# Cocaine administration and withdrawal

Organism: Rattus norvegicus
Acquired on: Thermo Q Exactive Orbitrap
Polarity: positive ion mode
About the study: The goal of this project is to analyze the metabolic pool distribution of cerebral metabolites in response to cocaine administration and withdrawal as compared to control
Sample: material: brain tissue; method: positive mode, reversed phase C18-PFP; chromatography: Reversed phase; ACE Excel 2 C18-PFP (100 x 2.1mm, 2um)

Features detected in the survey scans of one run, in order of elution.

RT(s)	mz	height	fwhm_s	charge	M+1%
173	630.2	4.9e4	4	-	-
173	659.1	4.8e4	5	-	-
173	798.3	3.9e4	3	-	-
173	660.8	3.9e4	5	-	-
173	715.7	3.8e4	7	-	-
173	713.2	3.3e4	4	-	-
173	445.1	1.4e5	2	-	-
173	594.2	9.1e4	3	-	-
173	890.2	5.0e4	4	1	82
173	842.8	4.1e4	4	-	-
173	635.8	3.8e4	6	-	-
173	812.8	3.7e4	6	-	-
173	305.3	3.6e4	3	-	-
173	281.3	3.1e4	2	-	-
173	738.3	3.0e4	5	-	-
174	546.9	1.1e5	3	-	-
174	728.8	6.1e4	4	-	-
174	636.6	5.8e4	4	-	-
174	314.2	5.2e4	2	-	-
174	761.2	5.2e4	2	-	-
174	521.1	4.7e4	4	-	-
174	901.7	4.3e4	4	-	-
174	888.0	3.9e4	3	1	61
174	397.1	3.7e4	5	-	-
174	742.2	3.1e4	2	-	-
174	236.0	9.5e4	3	-	-
174	595.1	6.4e4	3	-	-
174	505.7	5.4e4	5	-	-
174	456.6	5.0e4	2	-	-
174	602.1	4.7e4	3	-	-
174	795.1	4.6e4	4	-	-
174	868.1	4.2e4	7	-	-
174	571.2	3.8e4	4	-	-
174	608.6	3.6e4	2	-	-
174	789.0	8.5e4	3	-	-
174	529.2	8.4e4	3	-	-
174	828.4	5.2e4	4	-	-
174	676.9	5.0e4	3	-	-
174	689.5	4.8e4	3	1	62
174	531.5	4.8e4	2	-	-
174	700.2	4.4e4	3	-	-
174	796.9	4.4e4	2	-	-
174	604.1	4.2e4	1	-	-
174	696.1	4.0e4	2	1	44
174	628.9	3.7e4	2	-	-
174	495.2	3.7e4	3	-	-
174	642.8	3.6e4	3	-	-
174	773.5	3.6e4	6	-	-
174	405.3	3.4e4	2	-	-
174	646.1	3.4e4	3	-	-
174	948.1	3.0e4	4	-	-
174	692.6	3.0e4	2	-	-
175	634.3	1.4e5	3	-	-
175	500.5	1.1e5	2	-	-
175	645.6	8.4e4	2	-	-
175	760.4	7.7e4	3	-	-
175	831.8	7.2e4	4	-	-
175	469.3	5.1e4	3	1	33
175	627.8	4.5e4	2	-	-
175	661.8	4.3e4	7	-	-
175	660.1	4.3e4	3	-	-
175	768.3	4.3e4	2	1	51
175	662.7	4.0e4	3	-	-
175	730.7	4.0e4	4	-	-
175	708.1	3.4e4	4	-	-
175	418.2	3.0e4	4	-	-
175	970.8	1.0e5	4	-	-
175	851.8	5.5e4	3	-	-
175	617.1	5.1e4	4	-	-
175	867.6	3.8e4	5	-	-
175	645.0	3.8e4	4	-	-
175	825.4	3.2e4	7	-	-
176	687.3	7.6e4	2	-	-
176	694.3	6.4e4	4	-	-
176	665.8	5.7e4	3	-	-
176	834.2	5.7e4	4	-	-
176	854.8	5.1e4	2	-	-
176	935.5	5.0e4	6	-	-
176	615.7	4.5e4	4	-	-
176	677.8	4.3e4	6	-	-
176	763.5	4.0e4	5	-	-
176	494.0	3.6e4	2	-	-
176	908.4	3.5e4	4	-	-
176	903.1	3.5e4	3	-	-
176	858.9	3.4e4	11	-	-
176	901.0	1.1e5	3	-	-
176	468.5	8.3e4	4	-	-
176	822.5	7.3e4	3	-	-
176	617.7	6.6e4	2	-	-
176	892.7	5.7e4	4	1	38
176	663.4	5.2e4	3	-	-
176	127.2	4.8e4	44	-	-
176	373.2	4.3e4	4	-	-
176	647.1	4.1e4	3	-	-
176	807.5	3.9e4	4	-	-
176	829.0	3.6e4	5	-	-
176	540.8	1.0e5	4	-	-
176	756.0	9.5e4	3	-	-
176	820.6	9.2e4	4	1	72
176	822.1	7.0e4	4	-	-
176	566.0	5.9e4	3	-	-
176	938.3	5.9e4	4	-	-
176	210.0	4.3e4	23	-	-
176	859.8	4.1e4	2	-	-
176	968.8	4.0e4	1	-	-
176	954.6	4.0e4	3	1	76
176	988.2	3.8e4	3	-	-
176	886.3	3.7e4	4	-	-
176	905.6	3.4e4	5	-	-
176	936.8	3.4e4	10	-	-
176	896.8	3.2e4	10	-	-
176	787.9	3.1e4	5	-	-
177	755.6	9.1e4	4	1	71
177	748.5	8.0e4	4	-	-
177	300.2	7.5e4	2	-	-
177	865.5	6.5e4	3	1	86
177	779.6	5.8e4	2	-	-
177	884.7	4.0e4	7	-	-
177	389.8	3.6e4	2	-	-
177	980.4	3.6e4	4	-	-
177	266.0	3.2e4	3	-	-
177	144.4	3.1e4	10	-	-
177	440.8	1.4e5	2	-	-
177	441.9	1.3e5	2	-	-
177	486.6	1.3e5	2	-	-
177	439.9	1.2e5	2	-	-
177	490.6	1.2e5	2	-	-
177	438.8	1.0e5	2	-	-
177	689.9	7.2e4	4	-	-
177	530.2	5.9e4	3	-	-
177	931.9	5.6e4	2	1	52
177	772.3	5.2e4	3	-	-
177	727.3	5.1e4	5	-	-
177	687.6	4.9e4	10	-	-
177	864.1	4.5e4	4	-	-
177	943.6	4.0e4	4	-	-
177	275.2	3.8e4	3	-	-
177	461.4	3.6e4	4	-	-
177	716.2	3.3e4	6	-	-
177	124.2	3.3e4	36	-	-
177	999.7	3.0e4	7	-	-
178	918.1	1.3e5	3	1	29
178	749.7	6.7e4	4	1	70
178	775.1	5.8e4	5	-	-
178	858.0	5.5e4	4	-	-
178	842.1	4.6e4	3	1	79
178	790.8	4.4e4	4	-	-
178	864.6	4.0e4	4	-	-
178	739.9	4.0e4	7	1	65
178	835.3	3.9e4	3	-	-
178	862.5	3.4e4	8	-	-
178	622.2	3.2e4	9	-	-
178	705.6	9.8e4	3	-	-
178	513.6	9.8e4	2	-	-
178	734.5	8.9e4	3	-	-
178	784.1	8.0e4	3	1	52
178	647.7	7.3e4	2	-	-
178	969.1	6.9e4	3	-	-
178	897.5	6.4e4	2	-	-
178	875.3	5.7e4	2	-	-
178	613.9	5.4e4	4	-	-
178	747.5	5.2e4	3	-	-
178	812.6	5.1e4	2	-	-
178	882.7	4.9e4	2	1	74
178	788.7	4.9e4	2	-	-
178	891.1	4.3e4	4	-	-
178	882.0	4.0e4	7	-	-
178	236.1	4.0e4	2	-	-
178	666.2	3.9e4	2	-	-
178	949.5	3.9e4	2	-	-
178	477.8	3.8e4	2	-	-
178	931.0	3.8e4	3	-	-
178	415.3	3.6e4	3	-	-
178	840.1	3.6e4	3	-	-
178	979.5	3.5e4	3	-	-
178	715.2	3.5e4	5	-	-
178	853.6	3.4e4	3	-	-
178	545.3	3.4e4	3	-	-
178	561.2	3.3e4	6	-	-
178	476.1	3.1e4	4	-	-
178	233.2	7.9e4	2	-	-
178	934.4	7.1e4	3	-	-
178	762.0	6.7e4	2	-	-
178	142.2	6.5e4	2	-	-
178	875.6	6.0e4	3	-	-
178	778.7	5.6e4	2	-	-
178	746.6	5.3e4	4	-	-
178	633.6	5.0e4	6	-	-
178	885.2	5.0e4	7	-	-
178	491.2	4.4e4	2	-	-
178	250.2	4.2e4	3	-	-
178	736.7	4.0e4	6	-	-
178	738.6	3.8e4	4	-	-
178	786.2	3.6e4	2	-	-
178	866.6	3.0e4	6	-	-
179	613.6	1.2e5	3	-	-
179	249.6	7.5e4	1	-	-
179	480.5	7.1e4	4	-	-
179	845.5	6.6e4	3	-	-
179	605.4	6.5e4	2	-	-
179	588.2	6.1e4	2	1	55
179	746.1	6.0e4	2	-	-
179	601.4	5.9e4	2	-	-
179	341.4	5.8e4	3	1	29
179	686.9	5.1e4	3	-	-
179	665.4	4.7e4	2	-	-
179	659.7	4.7e4	4	-	-
179	506.1	4.1e4	3	-	-
179	714.0	4.1e4	4	-	-
179	670.3	3.5e4	7	-	-
179	661.3	3.5e4	5	-	-
179	994.1	3.4e4	2	-	-
179	849.0	3.1e4	4	-	-
179	817.0	1.1e5	3	-	-
179	811.2	6.5e4	2	-	-
179	814.0	6.2e4	4	-	-
179	666.7	4.6e4	2	-	-
179	929.9	4.1e4	7	-	-
179	791.8	4.0e4	5	-	-
179	924.3	3.6e4	5	-	-
179	644.6	3.5e4	2	-	-
179	695.4	3.5e4	5	-	-
180	612.5	1.1e5	2	-	-
180	632.7	1.1e5	4	-	-
180	816.5	1.0e5	2	-	-
180	95.6	9.6e4	4	-	-
180	809.9	8.1e4	5	1	52
180	640.3	8.1e4	5	1	61
180	909.5	8.0e4	6	-	-
180	800.7	8.0e4	2	1	63
180	724.8	6.2e4	4	-	-
180	664.3	5.8e4	3	-	-
180	594.0	4.7e4	4	-	-
180	813.2	4.6e4	2	-	-
180	652.3	4.4e4	2	-	-
180	941.7	4.2e4	5	-	-
180	634.6	3.8e4	1	-	-
180	540.7	3.1e4	2	-	-
180	637.9	8.9e4	2	-	-
180	843.0	6.8e4	2	1	70
180	785.8	6.4e4	2	-	-
180	653.6	6.3e4	3	-	-
180	651.5	6.3e4	6	-	-
180	722.2	5.4e4	2	-	-
180	971.2	5.3e4	5	-	-
180	655.7	5.0e4	6	1	67
180	610.0	4.9e4	5	-	-
180	708.3	4.9e4	2	-	-
180	688.5	4.8e4	3	-	-
180	648.4	4.6e4	7	-	-
180	766.8	4.5e4	6	-	-
180	912.6	4.3e4	6	-	-
180	871.3	4.2e4	3	-	-
180	723.2	4.1e4	6	-	-
180	868.5	4.0e4	4	-	-
180	445.0	3.7e4	3	-	-
180	645.0	3.7e4	4	-	-
180	660.7	3.6e4	4	-	-
180	776.0	3.5e4	2	-	-
180	883.1	3.2e4	3	-	-
180	637.2	3.0e4	4	-	-
180	253.7	1.0e5	3	-	-
180	723.8	6.8e4	4	-	-
180	582.4	6.0e4	3	-	-
180	762.9	4.4e4	4	-	-
180	712.9	3.7e4	2	-	-
180	668.9	3.7e4	4	-	-
180	981.2	3.5e4	4	-	-
180	830.8	3.5e4	4	-	-
180	262.1	3.1e4	3	-	-
181	531.9	1.4e5	3	1	18
181	811.7	9.2e4	5	-	-
181	352.3	8.7e4	2	1	29
181	254.1	6.4e4	2	-	-
181	788.1	5.3e4	3	-	-
181	674.7	5.2e4	5	-	-
181	610.5	5.0e4	12	-	-
181	696.4	5.0e4	8	-	-
181	927.3	4.5e4	3	-	-
181	841.5	4.0e4	6	-	-
181	243.2	3.4e4	2	-	-
181	715.6	3.0e4	3	-	-
181	843.2	6.4e4	2	1	63
181	634.2	6.0e4	2	-	-
181	602.1	5.8e4	3	-	-
181	887.0	5.2e4	3	-	-
181	827.5	4.8e4	10	-	-
181	718.2	4.1e4	3	-	-
181	856.9	3.9e4	2	-	-
181	814.9	3.9e4	6	-	-
182	583.5	1.2e5	3	1	26
182	609.0	9.9e4	3	-	-
182	559.4	6.1e4	4	1	51
182	826.5	4.9e4	5	-	-
182	711.4	4.9e4	9	-	-
182	807.3	4.6e4	5	-	-
182	742.0	4.4e4	6	-	-
182	802.6	3.5e4	4	-	-
182	837.1	3.4e4	7	-	-
182	847.2	3.4e4	4	-	-
182	866.3	3.4e4	2	-	-
182	513.1	3.4e4	3	-	-
182	899.7	3.3e4	3	-	-
182	881.5	3.2e4	6	-	-
182	865.3	3.0e4	3	-	-
182	802.0	1.0e5	2	-	-
182	971.6	8.6e4	4	-	-
182	684.6	8.5e4	3	1	49
182	611.6	4.9e4	5	-	-
182	597.9	4.3e4	3	-	-
182	632.0	4.3e4	3	-	-
182	620.9	3.3e4	4	-	-
182	856.4	7.1e4	2	-	-
182	279.2	6.4e4	3	-	-
182	642.6	5.7e4	2	-	-
182	280.3	4.9e4	2	-	-
182	620.1	4.7e4	3	-	-
182	873.3	4.3e4	2	-	-
182	720.5	3.3e4	7	-	-
182	840.8	3.2e4	8	-	-
183	636.5	9.5e4	3	-	-
183	346.3	8.8e4	2	-	-
183	347.3	4.3e4	2	-	-
183	606.9	4.3e4	6	-	-
183	225.2	3.9e4	3	-	-
183	845.1	3.7e4	13	-	-
183	462.2	3.6e4	2	-	-
183	616.1	3.6e4	4	-	-
183	681.3	3.6e4	8	-	-
183	712.5	3.2e4	2	-	-
183	869.3	3.2e4	4	1	88
183	935.9	3.2e4	4	-	-
183	714.7	3.0e4	2	-	-
183	932.3	3.0e4	3	1	73
183	95.8	1.4e5	5	-	-
183	905.9	9.3e4	3	-	-
183	211.2	9.0e4	4	-	-
183	216.2	8.6e4	2	-	-
183	744.5	6.9e4	3	-	-
183	644.4	5.8e4	2	-	-
183	818.8	5.1e4	10	-	-
183	212.3	4.4e4	5	-	-
183	731.5	4.2e4	2	-	-
183	657.5	4.0e4	2	-	-
183	97.9	3.9e4	7	-	-
183	861.9	3.5e4	3	-	-
183	274.2	3.4e4	3	-	-
183	572.3	3.4e4	3	-	-
183	628.6	3.3e4	5	-	-
184	897.4	8.7e4	4	1	58
184	673.8	7.8e4	4	-	-
184	725.4	4.3e4	6	-	-
184	833.0	3.7e4	4	1	75
184	356.2	3.7e4	2	-	-
184	759.8	3.4e4	5	-	-
184	548.4	1.2e5	3	1	25
184	829.3	7.8e4	2	-	-
184	959.8	7.4e4	3	-	-
184	972.2	5.6e4	6	-	-
184	792.5	5.0e4	2	-	-
184	784.9	4.9e4	4	-	-
184	796.3	4.6e4	3	-	-
184	666.4	4.2e4	3	-	-
184	838.6	4.1e4	6	-	-
184	358.4	4.0e4	2	-	-
184	671.8	3.8e4	4	-	-
184	691.7	3.4e4	3	-	-
184	935.1	3.3e4	4	-	-
184	864.1	3.2e4	4	-	-
184	728.1	3.2e4	4	-	-
184	608.1	3.2e4	4	-	-
184	718.7	3.2e4	4	-	-
184	831.4	3.1e4	3	-	-
184	643.5	3.1e4	8	-	-
184	704.0	3.0e4	4	-	-
184	630.3	3.0e4	2	-	-
184	641.5	1.2e5	3	-	-
184	778.2	5.6e4	3	-	-
184	776.3	5.5e4	6	-	-
184	710.1	4.6e4	4	-	-
184	814.0	4.6e4	3	-	-
184	965.0	4.5e4	2	1	56
184	783.6	4.5e4	3	-	-
184	688.2	3.8e4	5	-	-
184	995.4	3.5e4	2	-	-
184	650.3	3.4e4	3	-	-
184	921.4	3.3e4	6	-	-
185	713.5	1.4e5	3	-	-
185	780.2	7.5e4	2	-	-
185	550.4	5.4e4	2	-	-
185	791.2	4.8e4	6	-	-
185	775.6	3.6e4	2	-	-
185	697.4	3.6e4	4	-	-
185	766.1	3.1e4	6	-	-
185	591.4	8.1e4	6	-	-
185	854.7	6.1e4	4	-	-
185	547.5	5.5e4	3	-	-
185	592.2	5.3e4	4	-	-
185	719.6	4.2e4	9	-	-
185	820.5	4.0e4	8	-	-
